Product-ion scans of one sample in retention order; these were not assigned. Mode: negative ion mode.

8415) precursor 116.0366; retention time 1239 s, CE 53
mz,intensity
91.993,100
99.531,81
56.207,76
55.538,75
62.728,68

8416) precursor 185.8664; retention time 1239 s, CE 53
mz,intensity
139.874,100
61.988,99
57.976,71
157.883,43
81.100,39
105.981,37
140.976,33
58.032,28

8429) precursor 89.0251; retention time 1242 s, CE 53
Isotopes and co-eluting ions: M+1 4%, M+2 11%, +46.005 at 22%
mz,intensity
89.025,100
87.009,2
66.892,2
82.934,2

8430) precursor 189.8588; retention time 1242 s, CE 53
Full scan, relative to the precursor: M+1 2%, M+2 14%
mz,intensity
61.988,100
143.866,60
161.877,35
189.860,5
91.993,3
104.106,2

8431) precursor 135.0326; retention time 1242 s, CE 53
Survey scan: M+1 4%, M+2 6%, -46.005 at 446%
mz,intensity
92.026,100
135.033,68
65.014,51
91.991,34
89.025,28
66.010,20

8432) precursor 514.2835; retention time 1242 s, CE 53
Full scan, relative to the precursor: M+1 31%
mz,intensity
79.958,100
91.991,63
514.285,58
69.070,47
188.114,44
137.875,44
137.865,43

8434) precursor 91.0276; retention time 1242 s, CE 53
mz,intensity
78.392,100
61.623,88

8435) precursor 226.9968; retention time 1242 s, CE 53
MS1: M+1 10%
mz,intensity
88.557,100
103.216,98
199.754,95
69.794,81
54.549,79

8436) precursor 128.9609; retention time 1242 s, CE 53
mz,intensity
84.944,100
91.993,21
90.602,13
65.195,13
59.300,12
56.517,11

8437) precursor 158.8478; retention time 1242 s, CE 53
mz,intensity
91.991,100
62.541,41
97.501,39
83.741,37
115.481,35
96.098,34
77.879,34
58.799,31

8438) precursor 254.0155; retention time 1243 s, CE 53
mz,intensity
91.989,100
220.750,64
152.173,58
103.077,58
235.185,58
61.988,57
56.969,45

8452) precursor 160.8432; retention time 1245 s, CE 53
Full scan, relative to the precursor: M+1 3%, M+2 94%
mz,intensity
160.843,100
122.179,3
80.693,3
63.778,3
93.007,3
54.734,3

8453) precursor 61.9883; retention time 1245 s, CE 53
mz,intensity
61.988,100

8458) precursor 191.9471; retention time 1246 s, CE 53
mz,intensity
61.988,100
145.864,11
163.874,10
147.930,4
99.037,4
51.019,3

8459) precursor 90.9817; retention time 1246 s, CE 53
mz,intensity
55.144,100
75.859,97
88.285,97
61.081,78

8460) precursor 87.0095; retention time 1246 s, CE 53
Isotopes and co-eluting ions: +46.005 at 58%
mz,intensity
87.009,100
68.920,49
71.059,49
56.994,44
82.881,44
75.007,42
65.028,41
63.942,40
83.990,38
63.912,38
67.917,38
78.900,36
58.912,36
60.001,34
75.108,33
54.013,32
54.046,30

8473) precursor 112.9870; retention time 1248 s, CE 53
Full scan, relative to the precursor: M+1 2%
mz,intensity
68.996,100
112.987,4

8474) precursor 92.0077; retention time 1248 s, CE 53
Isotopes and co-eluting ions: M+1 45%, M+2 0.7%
mz,intensity
86.634,100
78.169,89
64.573,85
90.070,84
79.733,79
53.883,77

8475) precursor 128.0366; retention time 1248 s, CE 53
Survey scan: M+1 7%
mz,intensity
128.037,100
78.870,8
59.635,7
57.484,6
54.047,6

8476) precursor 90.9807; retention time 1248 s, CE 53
mz,intensity
86.723,100
70.141,58

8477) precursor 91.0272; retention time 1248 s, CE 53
mz,intensity
82.244,100
60.973,89
61.114,85
55.061,83
65.914,73
58.595,70

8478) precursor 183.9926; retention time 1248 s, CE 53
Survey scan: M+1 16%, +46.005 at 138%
mz,intensity
68.996,100
69.999,48
57.976,34
113.990,20
61.989,11
79.901,9
63.996,9
167.177,8
85.053,8
54.938,7

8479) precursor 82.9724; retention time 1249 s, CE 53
mz,intensity
73.434,100
55.737,98
51.429,91
80.131,89

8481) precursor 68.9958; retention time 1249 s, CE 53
mz,intensity
58.888,100

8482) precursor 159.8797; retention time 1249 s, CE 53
mz,intensity
141.869,100
61.988,85
159.880,64
91.993,27
89.010,26
123.115,20
52.893,19

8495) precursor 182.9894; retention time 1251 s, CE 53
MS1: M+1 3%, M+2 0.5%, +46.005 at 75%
mz,intensity
68.996,100
112.987,25

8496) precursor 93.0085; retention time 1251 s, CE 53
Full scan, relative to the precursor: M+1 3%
mz,intensity
93.010,100
64.725,87
90.855,78
59.696,77
50.809,70

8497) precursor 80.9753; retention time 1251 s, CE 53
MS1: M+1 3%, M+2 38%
mz,intensity
63.007,100
65.898,94
76.995,91
67.983,87
66.947,84
78.998,82
59.917,82
54.033,79
57.958,75
58.934,75
59.044,75
60.941,75
52.006,70
56.961,65

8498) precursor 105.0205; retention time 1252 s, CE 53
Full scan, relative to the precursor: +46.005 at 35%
mz,intensity
59.014,100
91.991,16
60.736,9
79.853,9
89.132,9
87.905,8
64.124,8
72.688,7
50.590,7

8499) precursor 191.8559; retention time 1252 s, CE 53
mz,intensity
61.988,100
145.864,22
163.874,10
86.036,4
71.882,4
81.083,4
50.032,3

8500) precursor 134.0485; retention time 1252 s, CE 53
mz,intensity
134.048,100
107.038,64
92.027,21
113.844,21
88.960,20
87.061,19
65.981,17
75.076,17

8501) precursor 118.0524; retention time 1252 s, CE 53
mz,intensity
74.025,100
91.994,49
95.254,37
75.844,35
85.402,32
56.646,31

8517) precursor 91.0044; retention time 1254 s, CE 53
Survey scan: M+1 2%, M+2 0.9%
mz,intensity
68.643,100
78.627,92
80.055,80

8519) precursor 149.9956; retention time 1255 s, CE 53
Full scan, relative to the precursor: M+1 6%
mz,intensity
78.568,100
76.431,99
51.369,91
50.169,85

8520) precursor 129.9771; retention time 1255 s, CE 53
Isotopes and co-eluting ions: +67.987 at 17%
mz,intensity
61.988,100
75.062,4
61.042,4
67.010,4

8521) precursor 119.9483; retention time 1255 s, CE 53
mz,intensity
61.988,100
91.993,6
106.128,6
85.028,5
56.033,5

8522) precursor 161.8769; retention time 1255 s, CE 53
mz,intensity
161.877,100
143.866,81
70.981,54
91.993,50
51.065,35

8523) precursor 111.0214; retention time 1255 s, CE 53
mz,intensity
111.022,100
55.591,54
78.959,50
107.894,43
60.273,41
59.489,38

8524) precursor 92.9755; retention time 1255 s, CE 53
mz,intensity
92.976,100
79.656,97
81.199,92

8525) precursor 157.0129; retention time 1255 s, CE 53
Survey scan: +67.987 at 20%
mz,intensity
89.025,100
91.991,56
136.919,32
85.881,31
78.998,29

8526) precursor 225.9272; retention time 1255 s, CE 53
mz,intensity
61.988,100
91.992,20
122.516,10
131.194,9
67.168,8

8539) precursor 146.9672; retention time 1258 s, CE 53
mz,intensity
61.988,100

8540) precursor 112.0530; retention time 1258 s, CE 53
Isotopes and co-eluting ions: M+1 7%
mz,intensity
112.053,100
91.992,7
103.432,5
59.235,4
50.835,4
60.846,4
54.826,4
75.805,4
76.109,4
51.112,4
52.628,3

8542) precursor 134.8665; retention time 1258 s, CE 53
mz,intensity
92.026,100
134.867,64
65.015,50
89.026,32
66.010,20
91.992,11
54.060,7

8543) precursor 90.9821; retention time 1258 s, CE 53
mz,intensity
87.126,100
55.426,87
55.105,80
54.237,79

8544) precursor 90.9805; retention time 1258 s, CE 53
mz,intensity
60.769,100
60.282,99

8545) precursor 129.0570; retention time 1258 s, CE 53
mz,intensity
84.944,100
91.990,31
67.053,22
97.021,18
60.936,17

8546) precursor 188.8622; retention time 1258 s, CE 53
mz,intensity
61.988,100
142.870,42
91.989,27
174.199,24
109.876,23
59.003,17

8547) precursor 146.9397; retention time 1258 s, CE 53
mz,intensity
61.988,100

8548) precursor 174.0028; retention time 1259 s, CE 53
mz,intensity
61.988,100
91.991,15
170.118,14
87.578,14
53.175,12
71.509,11
55.611,11
89.513,11

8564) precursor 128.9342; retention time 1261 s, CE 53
mz,intensity
84.944,100
91.990,21
95.123,20

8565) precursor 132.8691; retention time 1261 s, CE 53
mz,intensity
132.869,100
68.996,57
119.267,17
68.109,14
74.131,13
58.405,12
51.484,12

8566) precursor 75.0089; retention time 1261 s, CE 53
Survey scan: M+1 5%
mz,intensity
75.009,100
63.195,10

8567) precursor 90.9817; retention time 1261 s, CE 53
mz,intensity
77.618,100
70.663,96
87.126,94
56.463,92
70.959,84
52.059,76
50.068,72

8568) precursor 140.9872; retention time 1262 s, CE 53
mz,intensity
79.732,100
81.682,91
64.049,89
69.114,83
58.822,83
71.006,78
57.924,77
59.861,73

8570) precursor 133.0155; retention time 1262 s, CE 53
mz,intensity
68.996,100
112.987,48
71.014,45
115.005,42
91.993,30
68.932,26
78.018,25

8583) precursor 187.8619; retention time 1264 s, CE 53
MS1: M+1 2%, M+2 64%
mz,intensity
61.988,100
141.869,62
159.880,45
187.862,6

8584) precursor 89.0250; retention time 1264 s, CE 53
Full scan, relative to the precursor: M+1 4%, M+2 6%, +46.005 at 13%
mz,intensity
89.025,100
71.014,3
52.028,2
59.954,2

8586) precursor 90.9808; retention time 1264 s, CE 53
mz,intensity
59.261,100
86.220,97
52.380,89
75.888,86
58.598,82

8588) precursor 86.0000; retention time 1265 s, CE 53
mz,intensity
86.000,100
81.779,26
51.095,20

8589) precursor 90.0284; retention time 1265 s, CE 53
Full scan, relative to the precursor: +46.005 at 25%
mz,intensity
90.028,100
78.260,50
53.551,43
56.013,42

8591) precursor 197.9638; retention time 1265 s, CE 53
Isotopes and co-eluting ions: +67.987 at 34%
mz,intensity
61.988,100
68.996,12
96.079,7
73.990,7
53.998,5

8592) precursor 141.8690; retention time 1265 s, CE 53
mz,intensity
91.992,100
74.870,74
74.314,67
51.310,61
56.580,58

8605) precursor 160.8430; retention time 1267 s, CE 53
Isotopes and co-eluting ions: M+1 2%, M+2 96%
mz,intensity
160.843,100
91.991,6
74.327,3
66.299,3
95.889,3
57.369,2
62.329,2

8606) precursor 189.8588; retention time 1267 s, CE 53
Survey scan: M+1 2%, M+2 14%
mz,intensity
61.988,100
143.866,59
161.877,45
189.859,8

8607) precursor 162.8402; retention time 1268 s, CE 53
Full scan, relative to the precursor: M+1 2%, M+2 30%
mz,intensity
162.840,100
61.988,9
143.873,3
79.096,2

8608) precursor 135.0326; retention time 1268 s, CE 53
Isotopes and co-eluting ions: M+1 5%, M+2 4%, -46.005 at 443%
mz,intensity
92.026,100
135.033,78
65.015,56
89.025,29
66.010,14
74.083,8

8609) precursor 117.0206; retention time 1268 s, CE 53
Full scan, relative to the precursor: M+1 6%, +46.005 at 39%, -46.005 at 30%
mz,intensity
73.030,100
99.927,24
117.021,22
79.065,15

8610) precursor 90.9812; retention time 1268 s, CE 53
mz,intensity
77.340,100
80.953,100
61.204,96
52.498,95
55.738,95

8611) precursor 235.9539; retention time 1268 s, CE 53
mz,intensity
61.988,100
91.991,10
95.089,8
206.960,7
75.900,7
140.170,6

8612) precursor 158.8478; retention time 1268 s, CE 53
mz,intensity
158.848,100
91.990,47
104.000,34
72.986,30

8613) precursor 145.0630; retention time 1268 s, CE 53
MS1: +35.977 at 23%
mz,intensity
91.994,100
91.989,69
80.213,60
104.794,59
76.590,59
89.217,57
100.982,57
57.433,51

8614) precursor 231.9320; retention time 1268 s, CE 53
mz,intensity
61.988,100
91.992,48
99.927,29
131.098,22
63.095,21
71.933,20
223.216,20
54.978,18

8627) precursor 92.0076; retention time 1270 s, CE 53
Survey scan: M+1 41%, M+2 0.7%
mz,intensity
51.712,100
60.103,88
65.972,86
75.430,81

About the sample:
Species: Mus musculus
Instrument: Thermo Q Exactive Orbitrap
Material: duodenum intestinal content
Time: 4 h after injection
Dose: 3 µg per mouse
Treatment: intracerebroventricular leptin
Sample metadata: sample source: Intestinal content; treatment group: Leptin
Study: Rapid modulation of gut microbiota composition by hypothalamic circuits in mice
